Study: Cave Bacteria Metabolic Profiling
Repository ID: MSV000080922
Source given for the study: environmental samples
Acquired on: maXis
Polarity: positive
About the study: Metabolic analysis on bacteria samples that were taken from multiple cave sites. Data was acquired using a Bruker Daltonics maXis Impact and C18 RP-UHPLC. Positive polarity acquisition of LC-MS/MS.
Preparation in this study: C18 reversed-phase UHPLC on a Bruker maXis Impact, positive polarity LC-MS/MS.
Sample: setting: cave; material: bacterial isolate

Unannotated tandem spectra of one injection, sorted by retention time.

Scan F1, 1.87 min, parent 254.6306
99.0969 [221]
110.0718 [859]
116.0683 [403]
117.0690 [209]
120.0806 [999]
121.0854 [254]
125.0722 [425]
136.0761 [259]
137.9840 [225]
139.0883 [197]
146.0608 [242]
153.0621 [221]
166.0851 [282]
167.0886 [233]
167.1162 [204]
183.1064 [218]
188.0399 [211]
188.0697 [323]
192.1146 [247]
194.1242 [230]
195.1142 [971]
240.1467 [202]

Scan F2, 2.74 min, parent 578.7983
110.0716 [165]
116.0711 [639]
120.0813 [668]
121.0848 [196]
129.1018 [129]
203.1025 [130]
215.1396 [151]
217.1213 [736]
218.1333 [157]
226.1190 [223]
227.1190 [145]
229.1551 [200]
244.1293 [127]
245.1293 [152]
263.1397 [999]
264.1432 [133]
331.1642 [275]
332.1638 [215]
350.1403 [123]
428.2145 [160]
429.2162 [312]
576.2855 [123]

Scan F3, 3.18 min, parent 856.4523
155.0831 [68]
186.1260 [91]
214.1209 [60]
230.1161 [36]
284.1277 [572]
285.1300 [71]
369.2176 [194]
370.2205 [40]
397.2130 [497]
398.2150 [108]
468.2864 [52]
496.2822 [249]
497.2415 [56]
497.2835 [63]
610.3255 [118]
611.3240 [35]
643.3383 [999]
644.3404 [282]
645.3415 [61]
709.3950 [74]
710.3969 [34]
856.4509 [242]

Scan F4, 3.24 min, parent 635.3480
116.0721 [43]
126.0565 [43]
183.1509 [48]
195.1148 [53]
196.0631 [131]
211.1474 [61]
213.0901 [51]
217.1253 [444]
218.1303 [50]
245.1311 [182]
259.0768 [88]
263.1414 [59]
277.0876 [165]
294.1833 [48]
296.1639 [109]
314.1754 [999]
315.1786 [186]
341.1848 [54]
360.1959 [116]
391.2389 [66]
419.2337 [61]
427.2598 [59]

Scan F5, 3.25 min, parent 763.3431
129.1035 [133]
147.1138 [127]
183.1510 [75]
212.0580 [160]
217.1350 [194]
226.1571 [149]
229.1586 [73]
230.1161 [127]
244.1308 [80]
244.1685 [972]
245.1709 [156]
276.0577 [205]
309.1115 [155]
314.1756 [144]
345.1133 [363]
373.1107 [218]
425.2798 [66]
428.1892 [80]
492.1832 [153]
699.3433 [497]
700.3445 [175]
763.3425 [999]

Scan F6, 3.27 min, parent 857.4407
155.0832 [103]
230.1163 [49]
247.1323 [46]
256.1312 [62]
284.1276 [646]
285.1300 [104]
300.1581 [40]
369.2173 [197]
370.2201 [43]
397.2127 [480]
398.2163 [109]
468.2865 [62]
496.2818 [275]
497.2859 [48]
498.2262 [58]
610.3262 [49]
611.3112 [114]
643.3371 [999]
644.3403 [324]
645.3409 [87]
710.3802 [80]
857.4401 [193]

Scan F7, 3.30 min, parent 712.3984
116.0729 [162]
183.1521 [511]
187.0739 [194]
197.1317 [105]
199.1111 [139]
211.1473 [664]
213.1263 [167]
215.1416 [168]
217.1222 [591]
268.1689 [145]
286.1428 [101]
294.1851 [166]
312.1964 [999]
313.2000 [110]
383.1979 [144]
409.2522 [102]
427.2613 [743]
428.2635 [191]
496.2828 [167]
497.3213 [119]
498.2650 [111]
597.3336 [336]

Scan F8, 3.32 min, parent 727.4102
155.0840 [220]
186.1269 [138]
211.1476 [64]
212.1061 [103]
214.1235 [100]
231.1749 [61]
243.1380 [63]
256.1337 [108]
284.1287 [963]
285.1313 [126]
286.1814 [107]
300.1611 [73]
369.2186 [266]
397.2149 [457]
398.2157 [116]
415.2249 [121]
496.2829 [61]
497.2776 [128]
514.2956 [999]
515.2969 [335]
610.3286 [60]
727.4062 [64]

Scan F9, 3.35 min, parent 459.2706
86.0997 [23]
98.0623 [79]
120.0822 [40]
126.0578 [114]
129.1055 [23]
136.0770 [25]
141.1408 [23]
166.0902 [25]
169.1378 [215]
181.1007 [33]
195.1169 [49]
197.1336 [165]
199.1109 [25]
215.1451 [25]
217.1382 [30]
229.1602 [53]
263.1455 [999]
264.1476 [169]
360.1998 [693]
361.2018 [132]
362.1772 [31]
459.2657 [30]

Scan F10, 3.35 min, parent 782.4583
126.0581 [30]
147.0802 [33]
183.1525 [30]
195.1190 [35]
200.1443 [105]
211.1485 [32]
228.1393 [77]
230.1185 [41]
244.1341 [108]
248.1296 [84]
308.2036 [125]
309.2052 [38]
325.1943 [38]
409.2528 [80]
427.2646 [30]
440.2596 [45]
458.2718 [85]
537.3157 [36]
555.3270 [999]
556.3291 [340]
557.3290 [55]
782.4565 [69]

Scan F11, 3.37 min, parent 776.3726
136.0804 [190]
159.0823 [60]
197.1360 [77]
203.1093 [999]
204.1116 [93]
217.1376 [57]
225.1312 [133]
229.1605 [57]
230.1219 [237]
245.1223 [93]
340.1608 [440]
341.1642 [85]
343.2070 [74]
351.2135 [86]
366.1822 [100]
383.2048 [254]
411.2005 [616]
412.2024 [143]
518.2745 [60]
546.2755 [79]
574.2674 [116]
575.2681 [52]

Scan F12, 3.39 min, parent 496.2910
114.0949 [37]
115.0901 [30]
127.0919 [35]
155.0857 [44]
169.0654 [87]
183.0817 [260]
183.1546 [999]
184.0855 [35]
184.1572 [116]
211.1509 [71]
213.1303 [28]
215.1451 [78]
231.1765 [30]
238.1251 [145]
240.1786 [44]
266.1210 [974]
267.1237 [147]
312.1985 [57]
328.2311 [56]
351.2127 [805]
352.2149 [144]
379.2079 [85]

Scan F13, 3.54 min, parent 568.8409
115.0869 [67]
129.1030 [80]
133.0617 [69]
169.1342 [168]
183.1500 [49]
197.1293 [88]
198.1254 [85]
213.0885 [192]
215.1397 [33]
226.1206 [394]
227.1221 [45]
230.1148 [999]
231.1173 [103]
243.1369 [43]
328.2233 [76]
338.1361 [61]
339.2043 [184]
340.2061 [50]
371.1918 [34]
440.2495 [36]
468.2478 [228]
469.2509 [76]

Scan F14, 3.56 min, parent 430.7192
86.0961 [184]
110.0720 [214]
116.0730 [358]
120.0810 [839]
128.1070 [210]
129.1021 [362]
130.0648 [216]
136.0771 [172]
155.0841 [334]
159.0665 [238]
173.1317 [191]
183.1511 [402]
201.1255 [171]
214.0969 [159]
216.1254 [502]
217.1328 [999]
226.1181 [250]
244.1653 [238]
252.1350 [164]
337.2192 [173]
359.2061 [510]
429.2073 [185]

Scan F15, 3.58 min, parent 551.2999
86.0971 [44]
126.0547 [47]
127.0870 [26]
141.1029 [45]
155.0821 [44]
155.1184 [91]
167.1208 [25]
183.1136 [53]
195.1134 [58]
200.1398 [310]
201.1240 [63]
211.1454 [23]
213.1232 [68]
215.1391 [28]
228.1350 [65]
229.1183 [28]
229.1557 [859]
230.1586 [58]
247.1103 [70]
326.2076 [999]
327.2104 [101]
437.7346 [31]

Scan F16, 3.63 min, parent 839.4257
155.0824 [229]
183.1507 [168]
217.1329 [126]
230.1141 [270]
231.0992 [163]
245.1301 [174]
252.1365 [186]
284.1252 [999]
337.2243 [650]
338.2269 [147]
365.2200 [706]
366.2203 [211]
369.2132 [294]
397.2098 [738]
398.2129 [134]
496.2788 [307]
594.3264 [603]
595.3156 [544]
596.3148 [192]
609.3400 [284]
643.3319 [684]
644.3361 [217]

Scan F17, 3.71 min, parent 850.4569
201.1418 [686]
213.1284 [150]
217.1337 [136]
229.1370 [354]
230.1164 [744]
231.1231 [133]
244.1321 [149]
245.1306 [141]
257.1317 [999]
258.1351 [224]
341.1881 [136]
349.2258 [243]
377.2242 [262]
411.2086 [418]
440.2513 [149]
524.2891 [137]
593.3548 [356]
621.3465 [632]
622.3511 [248]
833.4268 [134]
847.4381 [139]
850.4548 [966]

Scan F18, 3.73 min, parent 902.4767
120.0827 [98]
184.1119 [64]
195.0791 [53]
201.1273 [55]
212.1059 [493]
217.0996 [54]
229.1581 [839]
230.1617 [122]
309.1561 [75]
332.1295 [84]
343.2007 [82]
350.1400 [284]
435.2298 [192]
436.2320 [56]
440.2571 [999]
441.2600 [204]
442.2621 [53]
463.2266 [121]
464.2278 [72]
561.2375 [52]
674.3240 [127]
902.4762 [306]

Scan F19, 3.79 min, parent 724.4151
155.0843 [258]
183.1521 [286]
211.1476 [154]
217.1367 [169]
229.1584 [90]
245.1320 [251]
252.1385 [222]
268.1685 [102]
326.2111 [115]
337.2290 [885]
338.2296 [173]
365.2240 [999]
366.2265 [144]
383.2337 [73]
399.2099 [74]
480.2893 [921]
481.2924 [285]
482.2929 [83]
609.3484 [172]
610.3488 [74]
627.3591 [119]
724.4150 [488]

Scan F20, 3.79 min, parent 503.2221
120.0828 [69]
130.0671 [136]
136.0780 [75]
146.0643 [48]
155.0828 [83]
156.0837 [84]
159.0935 [40]
183.0953 [216]
183.1511 [73]
184.0787 [544]
185.0823 [72]
188.0735 [99]
199.1090 [48]
213.0906 [76]
217.1385 [54]
229.1015 [999]
230.1129 [224]
231.1161 [47]
233.1313 [45]
257.0945 [60]
302.1544 [54]
337.2277 [61]

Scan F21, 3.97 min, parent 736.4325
116.0720 [104]
167.0803 [42]
197.1307 [41]
200.1415 [95]
201.1401 [82]
211.1445 [39]
213.1257 [999]
214.1287 [110]
215.1370 [45]
228.1357 [38]
229.1378 [73]
229.1511 [69]
230.1173 [43]
257.1307 [107]
308.1983 [49]
326.2104 [50]
349.2241 [40]
537.3032 [37]
620.3445 [40]
621.3420 [48]
622.3420 [51]
638.3605 [69]

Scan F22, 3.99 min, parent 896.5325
126.0562 [39]
199.1467 [36]
226.1217 [54]
227.1061 [45]
244.1311 [36]
296.1983 [41]
342.1834 [94]
455.2682 [171]
456.2729 [45]
583.3296 [241]
584.3314 [114]
601.3376 [44]
653.4071 [80]
654.4069 [40]
681.3704 [38]
682.3953 [39]
698.3937 [999]
699.3965 [353]
700.3954 [77]
781.4673 [196]
782.4683 [78]
896.5325 [223]

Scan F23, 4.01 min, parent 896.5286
217.1324 [107]
222.1263 [100]
242.1497 [72]
244.1281 [93]
250.1200 [81]
326.2074 [70]
342.1813 [133]
428.2145 [121]
455.2688 [110]
583.3285 [252]
584.3287 [85]
601.3361 [73]
643.3328 [84]
653.4066 [137]
654.4078 [71]
682.3859 [81]
698.3901 [999]
699.3940 [372]
700.3959 [173]
781.4648 [265]
782.4568 [151]
896.5285 [342]

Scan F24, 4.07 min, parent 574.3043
110.0713 [582]
116.0703 [591]
120.0819 [266]
129.1028 [265]
136.0763 [199]
187.1068 [999]
187.1439 [524]
188.1117 [317]
211.1437 [237]
215.1009 [266]
215.1398 [464]
217.1349 [450]
219.1490 [282]
229.1176 [301]
230.1618 [209]
244.1320 [316]
245.1255 [318]
263.1387 [378]
376.2227 [300]
473.2727 [486]
474.7443 [427]
475.2378 [317]

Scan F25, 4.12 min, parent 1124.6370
199.1439 [59]
342.1806 [142]
344.1805 [182]
454.2284 [58]
455.2649 [164]
472.2397 [127]
472.2882 [54]
555.3291 [54]
583.3236 [485]
584.3277 [159]
585.3257 [51]
653.4032 [98]
654.4036 [51]
682.3927 [51]
781.4601 [559]
782.4628 [266]
783.4646 [65]
827.4316 [69]
926.4984 [999]
927.5015 [499]
928.5038 [170]
1124.6372 [985]

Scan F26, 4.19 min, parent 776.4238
197.1286 [162]
217.1312 [83]
230.1131 [206]
245.1135 [999]
246.1153 [143]
296.1969 [154]
298.1769 [72]
331.1597 [131]
342.1813 [88]
355.1605 [73]
395.2634 [76]
427.2679 [55]
455.2628 [79]
555.3278 [88]
583.3203 [232]
584.3258 [130]
608.3422 [57]
626.3506 [58]
707.4050 [122]
708.4089 [58]
725.4193 [132]
726.4188 [72]

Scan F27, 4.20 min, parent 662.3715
86.0968 [56]
120.0806 [72]
181.0977 [78]
197.1297 [87]
199.1077 [69]
209.0932 [55]
227.0999 [72]
245.1128 [999]
246.1164 [156]
296.1957 [73]
297.1895 [60]
298.1763 [207]
342.1798 [159]
343.1801 [55]
355.1602 [53]
369.2474 [69]
397.2437 [250]
398.2481 [63]
455.2626 [107]
496.3109 [209]
583.3215 [193]
584.3281 [62]

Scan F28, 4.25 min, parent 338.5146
84.0828 [197]
93.0462 [357]
105.0755 [129]
110.0720 [999]
129.1038 [185]
130.0875 [183]
137.1075 [166]
147.1112 [135]
167.0594 [192]
209.1231 [149]
212.0838 [154]
212.1143 [168]
213.1272 [143]
217.0876 [146]
226.1350 [126]
226.1589 [208]
244.1665 [251]
245.1320 [208]
249.1326 [151]
266.1581 [191]
278.1450 [128]
315.0645 [143]

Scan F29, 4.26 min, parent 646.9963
110.0727 [649]
116.0696 [649]
120.0802 [644]
155.0937 [503]
183.1533 [317]
195.1107 [559]
217.1241 [362]
229.1547 [606]
245.1289 [503]
263.1403 [350]
266.1241 [620]
278.1511 [461]
314.1341 [397]
315.1551 [428]
323.1738 [442]
331.1591 [320]
363.1808 [428]
419.7225 [526]
428.2166 [999]
429.2124 [331]
468.2659 [334]
645.3173 [444]

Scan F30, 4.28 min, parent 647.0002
110.0739 [506]
120.0802 [865]
181.0999 [541]
183.1509 [488]
213.1245 [442]
217.0801 [488]
217.1353 [819]
229.1582 [859]
235.1210 [586]
245.1268 [480]
266.1269 [731]
278.1556 [431]
296.1605 [512]
315.1477 [675]
331.1625 [697]
363.1758 [611]
364.1814 [471]
419.7220 [640]
428.2200 [999]
468.2478 [442]
558.7985 [611]
645.3250 [463]

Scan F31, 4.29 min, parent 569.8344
101.0731 [552]
120.0808 [999]
130.0672 [406]
147.0780 [393]
155.0830 [704]
169.1343 [610]
188.1425 [422]
195.1168 [535]
199.1115 [795]
209.0914 [470]
211.1447 [428]
213.1212 [486]
213.1588 [363]
217.1370 [766]
243.1346 [425]
245.1170 [779]
261.1382 [363]
342.1841 [847]
359.2094 [415]
390.2406 [464]
453.1515 [441]
455.2738 [766]

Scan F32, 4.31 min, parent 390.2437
86.0995 [84]
98.0971 [81]
117.0593 [74]
120.0837 [242]
129.0726 [97]
129.1054 [174]
130.0669 [118]
132.0827 [606]
159.0923 [100]
183.0943 [152]
184.0777 [271]
188.1462 [999]
189.1484 [171]
200.1452 [73]
217.1748 [72]
229.1008 [166]
231.1540 [232]
232.1581 [72]
242.1219 [100]
245.1661 [214]
277.1576 [605]
278.1618 [94]

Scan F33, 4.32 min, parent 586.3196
86.0993 [170]
110.0724 [255]
120.0836 [262]
155.0866 [187]
159.0931 [170]
183.1505 [304]
197.1306 [171]
209.1664 [442]
215.1397 [219]
229.1582 [219]
245.1234 [164]
263.1430 [496]
264.1449 [252]
310.2160 [177]
312.1948 [999]
313.1958 [189]
314.2040 [181]
315.1820 [174]
384.2147 [169]
411.2605 [220]
469.2343 [189]
487.2959 [182]

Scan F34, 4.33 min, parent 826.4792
197.1336 [254]
199.1144 [274]
227.1083 [411]
229.1216 [142]
229.1573 [135]
230.1186 [269]
247.1356 [184]
296.2027 [266]
331.1671 [190]
342.1873 [158]
344.1894 [999]
345.1917 [198]
395.2719 [229]
397.2525 [173]
455.2735 [209]
496.3231 [150]
583.3359 [416]
584.3408 [154]
626.3630 [224]
707.4262 [162]
725.4337 [365]
726.4344 [191]

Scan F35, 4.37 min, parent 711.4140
120.0823 [87]
169.1353 [85]
197.1301 [122]
199.1099 [473]
227.1061 [541]
229.1205 [198]
245.1305 [96]
247.1321 [153]
296.1994 [124]
297.1916 [90]
298.1795 [273]
326.1736 [101]
342.1851 [116]
344.1844 [999]
345.1869 [187]
397.2485 [375]
398.2516 [94]
455.2686 [191]
496.3192 [292]
497.3206 [83]
583.3310 [325]
584.3310 [112]

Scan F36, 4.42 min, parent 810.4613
126.0947 [46]
136.0735 [49]
169.1315 [54]
195.1160 [44]
197.1284 [60]
200.1383 [118]
228.1331 [44]
229.1546 [45]
230.1120 [73]
263.1370 [524]
264.1390 [55]
270.1114 [44]
284.1216 [60]
296.1951 [54]
308.1993 [57]
360.1918 [999]
361.1938 [299]
422.2398 [50]
537.3010 [49]
555.3058 [45]
621.3259 [55]
638.3484 [74]

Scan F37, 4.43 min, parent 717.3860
120.0830 [140]
126.0535 [103]
169.1321 [594]
195.1149 [109]
197.1290 [216]
245.1132 [999]
246.1171 [148]
292.1296 [211]
296.1978 [164]
310.1380 [265]
342.1796 [199]
381.2122 [393]
382.2157 [128]
409.2064 [672]
410.2096 [125]
455.2626 [254]
472.2903 [100]
480.2811 [198]
508.2751 [394]
509.2792 [115]
583.3203 [428]
584.3239 [196]

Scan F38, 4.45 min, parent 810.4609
200.1346 [128]
211.1450 [128]
217.1213 [84]
229.1535 [134]
230.1127 [114]
231.1236 [76]
243.1091 [77]
244.1270 [109]
263.1400 [601]
264.1444 [96]
315.0624 [84]
325.1811 [110]
360.1913 [999]
361.1942 [275]
362.2010 [82]
391.2242 [89]
537.2996 [96]
583.3110 [99]
638.3621 [120]
639.3541 [102]
758.9044 [97]
790.3962 [79]

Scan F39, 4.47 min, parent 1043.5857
101.0708 [56]
120.0844 [69]
209.0913 [74]
245.1134 [999]
246.1174 [122]
308.1953 [59]
342.1793 [84]
355.1631 [87]
373.1728 [82]
455.2599 [130]
472.2885 [58]
583.3236 [338]
584.3257 [124]
827.4318 [405]
828.4343 [173]
829.4335 [57]
845.4606 [81]
866.4804 [86]
933.5433 [60]
1032.6100 [107]
1033.6157 [52]
1043.5848 [74]

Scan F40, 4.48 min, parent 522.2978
84.0471 [364]
110.0711 [444]
116.0698 [541]
120.0807 [996]
129.1031 [808]
130.0658 [437]
136.0771 [413]
169.1342 [395]
171.1483 [531]
183.1489 [579]
195.1232 [368]
197.1311 [298]
214.1347 [406]
217.1330 [482]
233.1656 [305]
245.1293 [468]
263.1382 [999]
288.1318 [337]
291.1270 [333]
320.2337 [305]
455.2668 [381]
519.2822 [302]

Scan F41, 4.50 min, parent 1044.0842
148.0594 [51]
200.1406 [50]
244.1290 [60]
245.1134 [999]
246.1164 [158]
308.1960 [61]
342.1830 [143]
355.1624 [66]
455.2675 [66]
472.2985 [54]
486.2575 [56]
583.3223 [256]
584.3284 [105]
638.3473 [51]
682.3974 [85]
827.4288 [303]
828.4290 [121]
845.4680 [57]
865.4843 [57]
926.4853 [66]
933.5225 [55]
1032.5994 [87]

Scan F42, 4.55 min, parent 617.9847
86.0992 [301]
116.0709 [365]
120.0800 [260]
129.0985 [253]
130.0503 [317]
167.1202 [290]
181.0939 [237]
183.1537 [367]
185.1581 [235]
227.1027 [290]
229.1544 [308]
235.1162 [242]
244.1276 [995]
262.1364 [251]
266.1291 [319]
341.1821 [999]
367.2401 [322]
395.2274 [269]
475.9969 [310]
477.9878 [358]
500.2326 [292]
540.0078 [303]

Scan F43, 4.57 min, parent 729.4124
120.0822 [233]
183.1114 [180]
195.1121 [245]
197.1293 [288]
199.1070 [710]
200.1391 [999]
227.1010 [417]
228.1325 [424]
229.1183 [198]
230.1156 [181]
342.1815 [379]
344.1793 [984]
345.1862 [260]
409.2368 [187]
427.2687 [247]
455.2641 [402]
456.2552 [200]
472.2919 [252]
583.3204 [677]
620.3452 [203]
638.3500 [449]
639.3607 [180]

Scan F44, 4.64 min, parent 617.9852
86.0977 [232]
104.0514 [235]
110.0713 [233]
120.0800 [529]
129.1028 [251]
143.1190 [361]
147.0763 [347]
156.0877 [207]
171.1127 [251]
185.1612 [217]
201.1255 [378]
244.1298 [999]
249.1026 [274]
266.1207 [410]
278.1507 [226]
286.1413 [217]
341.1814 [775]
342.1823 [580]
349.1819 [217]
420.2068 [235]
477.9855 [334]
540.0062 [481]

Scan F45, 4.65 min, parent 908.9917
86.0966 [313]
129.0996 [308]
143.1168 [404]
157.0947 [300]
173.0895 [600]
191.1016 [753]
192.1069 [423]
227.1016 [624]
229.1566 [321]
230.1092 [600]
244.1278 [300]
284.1990 [303]
319.1579 [330]
384.1917 [305]
456.2427 [348]
555.2883 [330]
569.3137 [338]
569.3458 [297]
644.3276 [999]
668.3993 [346]
757.4181 [319]
831.4531 [313]

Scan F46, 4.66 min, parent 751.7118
86.0975 [293]
120.0808 [747]
130.0699 [216]
159.0884 [233]
160.0963 [295]
175.0882 [255]
186.1238 [223]
197.1249 [219]
213.1572 [221]
217.0959 [228]
217.1297 [211]
229.1548 [279]
234.1242 [557]
245.0903 [274]
262.1163 [999]
263.1353 [555]
274.0898 [230]
295.1499 [235]
302.1245 [238]
356.1355 [223]
550.2043 [238]
615.8140 [207]

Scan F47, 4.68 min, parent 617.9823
86.0964 [279]
110.0709 [604]
120.0794 [410]
129.1022 [468]
130.0543 [234]
147.0753 [519]
155.0899 [238]
184.0709 [242]
213.1198 [274]
215.1364 [351]
235.1169 [340]
244.1286 [999]
278.1491 [274]
280.1684 [255]
294.1089 [238]
326.2057 [387]
341.1821 [761]
342.1805 [363]
393.9701 [230]
419.7210 [247]
540.0010 [653]
615.3366 [325]

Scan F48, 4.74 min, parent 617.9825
86.0984 [219]
117.0785 [232]
120.0790 [498]
142.0825 [232]
148.1041 [214]
155.0927 [349]
156.0943 [237]
173.1261 [222]
211.1390 [271]
244.1285 [911]
252.1262 [281]
263.1318 [356]
296.1573 [408]
299.1256 [230]
337.1245 [250]
341.1792 [999]
363.1740 [330]
363.6822 [330]
395.2287 [289]
483.7103 [237]
526.2657 [237]
540.0065 [519]

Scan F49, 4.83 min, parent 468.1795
95.0141 [319]
110.0689 [206]
114.0516 [198]
130.0908 [204]
172.0957 [244]
201.1166 [188]
211.0559 [196]
212.1266 [204]
224.7812 [179]
229.1015 [219]
231.1238 [219]
235.1136 [196]
240.0310 [188]
257.0645 [488]
268.1346 [184]
270.1042 [200]
272.0956 [263]
325.1228 [999]
326.1260 [390]
396.3291 [190]
465.2411 [181]
468.1844 [425]

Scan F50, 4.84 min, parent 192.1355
87.0523 [56]
90.0262 [61]
91.0528 [816]
92.0554 [89]
95.0840 [64]
100.0732 [49]
107.0711 [100]
108.0786 [65]
109.0619 [68]
115.0624 [46]
119.0477 [999]
120.0516 [120]
134.0576 [74]
135.0043 [43]
135.0644 [45]
146.0755 [45]
149.0802 [83]
150.0859 [70]
165.0147 [57]
176.0560 [100]
181.0762 [47]
192.1341 [81]

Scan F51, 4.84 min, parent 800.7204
120.0786 [999]
121.0806 [121]
159.0869 [217]
186.1192 [166]
214.1129 [92]
217.0858 [97]
229.1440 [104]
245.0869 [96]
245.1079 [82]
262.1099 [135]
262.1509 [84]
267.1456 [543]
268.1471 [118]
295.1392 [255]
296.1451 [143]
326.1548 [80]
409.1772 [211]
410.1820 [82]
480.2637 [149]
508.2426 [91]
604.5306 [87]
618.3267 [100]

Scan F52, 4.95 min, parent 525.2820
81.0725 [109]
97.0625 [89]
110.0697 [109]
120.0572 [82]
120.0870 [78]
129.0998 [132]
159.0752 [78]
171.0613 [89]
217.0757 [113]
229.0840 [84]
255.9147 [80]
260.0685 [92]
283.1293 [93]
344.1510 [79]
362.0851 [79]
382.1727 [78]
403.2162 [80]
407.1950 [124]
424.1358 [80]
470.1761 [81]
484.8882 [78]
525.2860 [999]

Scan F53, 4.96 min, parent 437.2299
84.0406 [134]
84.0800 [281]
84.9590 [132]
86.1019 [120]
111.0709 [122]
115.0849 [134]
118.0586 [153]
120.0810 [200]
129.1027 [158]
132.0792 [134]
203.0584 [155]
248.1424 [125]
258.1199 [123]
302.0903 [129]
309.1061 [123]
311.1329 [137]
317.1292 [118]
331.1647 [122]
334.1630 [120]
350.0897 [142]
362.2024 [148]
437.2328 [999]

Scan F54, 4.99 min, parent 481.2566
84.0814 [171]
116.0744 [119]
120.0778 [136]
136.0749 [159]
143.1226 [127]
201.0833 [119]
207.1436 [130]
227.1149 [166]
243.0966 [127]
251.1513 [132]
279.0834 [119]
289.1585 [120]
308.6730 [117]
313.2087 [205]
321.1206 [119]
341.0331 [122]
352.1314 [136]
352.6720 [124]
384.0482 [127]
397.2051 [124]
458.2785 [122]
481.2599 [999]

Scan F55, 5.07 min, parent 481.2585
96.0818 [70]
110.0690 [91]
115.0784 [63]
116.0736 [164]
120.0831 [66]
129.1259 [58]
133.0976 [58]
154.9380 [59]
172.1085 [62]
176.0312 [68]
190.0865 [71]
194.9754 [57]
197.1226 [100]
254.0997 [70]
285.0995 [59]
350.3460 [66]
352.0074 [66]
366.1661 [56]
412.3734 [63]
434.0616 [64]
479.2505 [61]
481.2588 [999]

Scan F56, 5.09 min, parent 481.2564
110.0721 [170]
116.0726 [143]
120.0694 [114]
129.0999 [150]
144.0419 [183]
169.9658 [120]
172.0982 [282]
213.1253 [122]
241.1253 [137]
249.1467 [152]
250.0655 [107]
253.1492 [150]
292.2388 [113]
295.1856 [141]
307.0509 [110]
326.1770 [109]
337.3609 [128]
354.9676 [114]
409.4040 [117]
419.7367 [110]
425.1993 [110]
481.2595 [999]

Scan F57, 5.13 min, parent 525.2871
97.0665 [84]
110.0738 [115]
129.1021 [94]
161.0598 [87]
173.1230 [79]
177.0724 [77]
233.1251 [74]
241.0456 [90]
244.1364 [75]
295.0975 [81]
296.2083 [81]
341.0483 [78]
341.6763 [77]
346.0813 [77]
351.8779 [85]
353.0908 [78]
391.7023 [78]
398.7880 [89]
420.8217 [88]
458.5559 [112]
476.3391 [74]
525.2833 [999]

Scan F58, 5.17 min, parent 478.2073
84.0802 [170]
104.9546 [170]
105.0336 [999]
107.0564 [156]
110.0732 [208]
129.1039 [192]
130.0654 [159]
172.0986 [206]
183.1466 [266]
186.0972 [206]
212.1331 [297]
213.1345 [190]
253.0549 [174]
267.0829 [197]
268.1091 [190]
282.9492 [185]
335.1498 [396]
336.1535 [304]
359.7029 [168]
408.1269 [226]
411.2129 [165]
478.2047 [300]

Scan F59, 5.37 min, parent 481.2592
86.0978 [102]
110.0730 [102]
117.0683 [137]
146.0611 [150]
158.0493 [95]
161.0937 [107]
166.0602 [92]
172.0944 [215]
180.0020 [93]
181.0900 [95]
188.0723 [132]
205.0901 [93]
207.0181 [123]
209.0767 [109]
229.0976 [152]
274.0789 [95]
289.1724 [102]
292.8346 [95]
309.0159 [113]
313.9978 [105]
373.2074 [103]
481.2632 [999]

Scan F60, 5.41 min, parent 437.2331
84.0838 [76]
110.0702 [127]
117.0682 [64]
129.0999 [64]
144.0397 [67]
146.0591 [64]
151.0414 [72]
160.0044 [81]
167.0496 [68]
186.9103 [65]
190.0901 [66]
217.1600 [66]
244.0390 [64]
256.0359 [70]
268.1675 [68]
272.1241 [64]
331.2174 [94]
332.1896 [86]
334.0980 [71]
343.2137 [68]
430.7681 [66]
437.2340 [999]

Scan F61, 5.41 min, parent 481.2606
87.0539 [64]
92.0586 [63]
110.0739 [57]
129.1025 [127]
137.0995 [55]
154.0686 [56]
157.0785 [57]
162.0880 [74]
172.1001 [71]
181.1157 [68]
185.1209 [53]
212.0996 [53]
224.0934 [63]
233.9599 [57]
238.9944 [59]
261.1149 [95]
271.0954 [69]
276.1327 [55]
277.0848 [59]
329.0992 [63]
422.3029 [62]
481.2600 [999]

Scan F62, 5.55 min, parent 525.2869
110.0706 [160]
129.0224 [95]
157.1085 [103]
159.1030 [94]
169.1767 [125]
172.0969 [131]
229.1596 [100]
231.1107 [114]
243.1487 [96]
258.1523 [91]
275.1658 [98]
283.1665 [91]
311.1440 [107]
357.0499 [116]
361.1558 [110]
361.7643 [112]
384.1968 [89]
390.6525 [96]
411.2168 [92]
432.1970 [109]
473.9559 [101]
525.2856 [999]

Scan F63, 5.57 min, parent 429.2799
133.0642 [79]
133.0979 [38]
135.0705 [38]
151.0779 [35]
158.0565 [38]
175.1421 [40]
179.0589 [36]
183.0361 [37]
185.0262 [36]
190.0348 [39]
212.0844 [40]
234.0997 [39]
248.1676 [42]
257.1039 [36]
261.1341 [38]
267.1072 [40]
268.1115 [37]
272.0485 [38]
275.9377 [38]
315.0091 [40]
387.2366 [105]
429.2795 [999]
